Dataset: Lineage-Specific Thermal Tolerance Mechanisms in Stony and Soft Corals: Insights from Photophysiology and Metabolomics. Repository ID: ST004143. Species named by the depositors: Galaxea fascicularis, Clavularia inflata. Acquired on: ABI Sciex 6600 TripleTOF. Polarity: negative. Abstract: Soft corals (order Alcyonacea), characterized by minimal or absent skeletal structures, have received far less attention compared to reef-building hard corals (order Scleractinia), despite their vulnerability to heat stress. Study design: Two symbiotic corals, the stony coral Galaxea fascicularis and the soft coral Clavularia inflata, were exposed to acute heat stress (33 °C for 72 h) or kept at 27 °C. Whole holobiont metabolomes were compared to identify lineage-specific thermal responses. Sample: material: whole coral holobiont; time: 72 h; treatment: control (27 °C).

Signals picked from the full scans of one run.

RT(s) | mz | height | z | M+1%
73 | 317.212 | 1.5e6 | - | -
73 | 453.370 | 1.3e6 | - | -
73 | 126.905 | 1.2e6 | - | -
73 | 246.077 | 1.2e6 | - | -
73 | 267.983 | 1.1e6 | - | -
73 | 86.001 | 9.5e5 | - | -
73 | 87.009 | 1.1e7 | - | -
73 | 309.207 | 7.3e6 | - | -
73 | 952.685 | 3.8e6 | 1 | 56
73 | 253.072 | 3.5e6 | - | -
73 | 125.061 | 3.1e6 | - | -
73 | 339.120 | 1.5e6 | - | -
73 | 567.314 | 1.4e6 | - | -
73 | 210.060 | 8.3e5 | - | -
74 | 591.305 | 8.3e6 | 1 | 18
74 | 91.030 | 7.6e6 | - | -
74 | 276.088 | 6.3e6 | - | -
74 | 303.099 | 3.7e6 | - | -
74 | 129.970 | 1.8e6 | - | -
74 | 198.006 | 1.8e6 | - | -
74 | 178.844 | 1.6e6 | - | -
74 | 637.429 | 1.5e6 | - | -
74 | 938.671 | 1.5e6 | - | -
74 | 84.830 | 1.3e6 | - | -
74 | 85.054 | 1.3e6 | - | -
74 | 189.005 | 1.1e6 | - | -
74 | 763.421 | 9.0e5 | - | -
74 | 205.062 | 7.6e5 | - | -
75 | 101.024 | 9.1e6 | - | -
75 | 141.019 | 7.8e6 | - | -
75 | 477.172 | 2.6e6 | - | -
75 | 337.239 | 2.5e6 | - | -
75 | 390.097 | 1.5e6 | - | -
75 | 792.502 | 1.5e6 | - | -
75 | 545.287 | 1.0e6 | - | -
75 | 233.057 | 9.5e5 | - | -
75 | 924.654 | 9.2e5 | - | -
75 | 234.041 | 9.1e5 | - | -
75 | 200.986 | 7.8e5 | - | -
75 | 293.176 | 7.2e5 | - | -
75 | 307.192 | 7.0e6 | - | -
75 | 844.580 | 2.6e6 | 1 | 55
75 | 267.197 | 1.7e6 | - | -
75 | 185.011 | 1.5e6 | - | -
75 | 180.842 | 1.4e6 | - | -
75 | 146.000 | 1.2e6 | - | -
75 | 209.021 | 8.8e5 | - | -
75 | 164.010 | 7.8e5 | - | -
76 | 692.460 | 8.9e6 | 1 | 39
76 | 311.187 | 8.3e6 | 1 | 16
76 | 525.238 | 3.8e6 | 1 | 28
76 | 220.062 | 2.7e6 | - | -
76 | 391.212 | 1.2e6 | - | -
76 | 623.411 | 1.1e6 | - | -
76 | 255.062 | 8.4e5 | - | -
77 | 168.030 | 4.1e6 | - | -
77 | 137.036 | 3.6e6 | - | -
77 | 428.131 | 2.7e6 | - | -
77 | 179.046 | 1.3e6 | - | -
77 | 170.011 | 1.2e6 | - | -
77 | 142.051 | 7.8e5 | - | -
77 | 156.057 | 7.6e5 | - | -
77 | 249.029 | 7.3e6 | - | -
77 | 678.444 | 5.3e6 | 1 | 41
77 | 193.051 | 5.1e6 | - | -
77 | 251.025 | 2.5e6 | - | -
77 | 118.023 | 1.9e6 | - | -
77 | 751.468 | 1.6e6 | - | -
77 | 193.026 | 1.0e6 | - | -
77 | 231.066 | 7.9e5 | - | -
77 | 994.582 | 7.8e5 | - | -
77 | 96.960 | 7.1e5 | - | -
78 | 276.047 | 1.4e7 | 1 | 10
78 | 321.109 | 6.9e6 | 1 | 15
78 | 186.041 | 6.4e6 | - | -
78 | 196.062 | 4.3e6 | - | -
78 | 240.052 | 1.8e6 | - | -
78 | 403.136 | 1.7e6 | - | -
78 | 548.408 | 1.2e6 | - | -
78 | 189.031 | 1.1e6 | - | -
78 | 176.010 | 9.7e5 | - | -
78 | 886.625 | 8.5e5 | - | -
78 | 486.250 | 8.3e5 | - | -
79 | 264.088 | 4.4e6 | 1 | 16
79 | 180.034 | 3.1e6 | - | -
79 | 582.379 | 2.9e6 | 1 | 35
79 | 247.073 | 1.6e6 | - | -
79 | 830.564 | 1.6e6 | 1 | 46
79 | 197.057 | 1.6e6 | - | -
79 | 165.031 | 1.5e6 | - | -
79 | 113.058 | 1.5e6 | - | -
79 | 206.046 | 1.1e6 | - | -
79 | 234.016 | 1.0e6 | - | -
79 | 222.052 | 1.0e6 | - | -
79 | 187.026 | 8.0e5 | - | -
79 | 160.015 | 6.9e5 | - | -
79 | 207.045 | 7.1e6 | - | -
79 | 900.642 | 3.4e6 | - | -
79 | 185.043 | 2.1e6 | - | -
79 | 134.895 | 1.6e6 | - | -
79 | 690.444 | 1.6e6 | - | -
79 | 988.616 | 1.3e6 | - | -
79 | 139.059 | 1.2e6 | - | -
79 | 572.417 | 9.1e5 | - | -
80 | 288.073 | 9.9e6 | 1 | 13
80 | 199.134 | 8.1e6 | 1 | 13
80 | 609.397 | 4.1e6 | 1 | 44
80 | 737.452 | 2.7e6 | - | -
80 | 181.051 | 2.1e6 | - | -
80 | 169.062 | 1.6e6 | - | -
80 | 322.078 | 1.2e6 | - | -
80 | 171.068 | 9.6e5 | - | -
80 | 167.046 | 8.4e5 | - | -
80 | 73.826 | 8.0e5 | - | -
80 | 210.041 | 7.5e5 | - | -
80 | 223.995 | 7.2e5 | - | -
80 | 419.257 | 6.7e5 | - | -
81 | 125.036 | 1.3e7 | - | -
81 | 141.031 | 2.7e6 | - | -
81 | 114.010 | 1.2e6 | - | -
81 | 431.167 | 1.1e6 | - | -
81 | 584.376 | 1.0e6 | - | -
81 | 181.026 | 7.2e5 | - | -
81 | 116.025 | 9.6e6 | - | -
81 | 155.046 | 8.0e6 | - | -
81 | 91.030 | 5.8e6 | - | -
81 | 627.303 | 4.6e6 | 1 | 37
81 | 130.041 | 4.5e6 | - | -
81 | 93.021 | 1.8e6 | - | -
81 | 630.321 | 8.8e5 | - | -
81 | 86.001 | 8.6e5 | - | -
81 | 607.382 | 7.6e5 | - | -
81 | 545.253 | 7.0e5 | - | -
82 | 913.637 | 5.5e6 | - | -
82 | 662.413 | 4.1e6 | - | -
82 | 90.028 | 2.6e6 | - | -
82 | 650.413 | 1.8e6 | - | -
82 | 901.645 | 1.8e6 | - | -
82 | 392.110 | 1.2e6 | - | -
82 | 676.429 | 8.3e5 | - | -
82 | 1086.565 | 8.1e5 | 1 | 91
82 | 278.053 | 7.3e5 | - | -
82 | 717.385 | 6.7e5 | - | -
83 | 1072.557 | 2.2e6 | - | -
83 | 394.126 | 2.0e6 | - | -
83 | 183.042 | 1.7e6 | - | -
83 | 738.456 | 1.3e6 | - | -
83 | 1089.568 | 9.7e5 | - | -
83 | 177.092 | 7.7e5 | - | -
83 | 138.971 | 6.6e5 | - | -
83 | 629.318 | 2.6e6 | - | -
83 | 257.028 | 1.1e6 | - | -
83 | 266.067 | 6.7e5 | - | -
84 | 663.416 | 1.8e6 | - | -
84 | 635.332 | 1.5e6 | - | -
84 | 680.514 | 1.0e6 | - | -
84 | 491.142 | 9.5e5 | - | -
84 | 910.618 | 9.3e5 | - | -
84 | 545.390 | 8.4e5 | - | -
84 | 371.110 | 7.8e5 | - | -
84 | 100.004 | 6.5e5 | - | -
85 | 195.103 | 7.8e6 | 1 | 16
85 | 315.197 | 5.5e6 | 1 | 24
85 | 1073.568 | 4.4e6 | 1 | 54
85 | 1071.554 | 4.3e6 | - | -
85 | 271.207 | 1.8e6 | - | -
85 | 123.009 | 1.3e6 | - | -
85 | 229.181 | 1.8e6 | - | -
85 | 1046.541 | 1.3e6 | - | -
85 | 85.029 | 1.2e6 | - | -
85 | 230.050 | 1.2e6 | - | -
85 | 1070.560 | 9.5e5 | - | -
85 | 863.491 | 9.4e5 | - | -
85 | 786.530 | 9.2e5 | - | -
85 | 86.001 | 8.3e5 | - | -
85 | 153.067 | 6.8e5 | - | -
85 | 132.020 | 6.7e5 | - | -
86 | 267.020 | 1.9e6 | - | -
86 | 241.083 | 9.1e5 | - | -
86 | 951.572 | 9.0e5 | - | -
87 | 111.009 | 3.5e6 | - | -
87 | 353.030 | 2.0e6 | - | -
87 | 567.159 | 1.9e6 | - | -
87 | 308.973 | 1.4e6 | - | -
87 | 508.133 | 1.4e6 | - | -
87 | 287.165 | 1.3e6 | - | -
87 | 747.396 | 1.1e6 | - | -
87 | 958.632 | 8.8e5 | - | -
87 | 645.433 | 7.1e5 | - | -
87 | 229.047 | 1.4e7 | - | -
87 | 531.357 | 1.2e7 | 1 | 30
87 | 393.072 | 1.2e7 | 1 | 13
87 | 202.036 | 1.1e7 | 1 | 7
87 | 868.579 | 7.2e6 | 1 | 51
87 | 265.023 | 6.1e6 | - | -
87 | 184.025 | 5.6e6 | - | -
87 | 158.046 | 4.4e6 | - | -
87 | 568.280 | 3.8e6 | 1 | 26
87 | 504.347 | 2.5e6 | - | -
87 | 112.004 | 2.3e6 | - | -
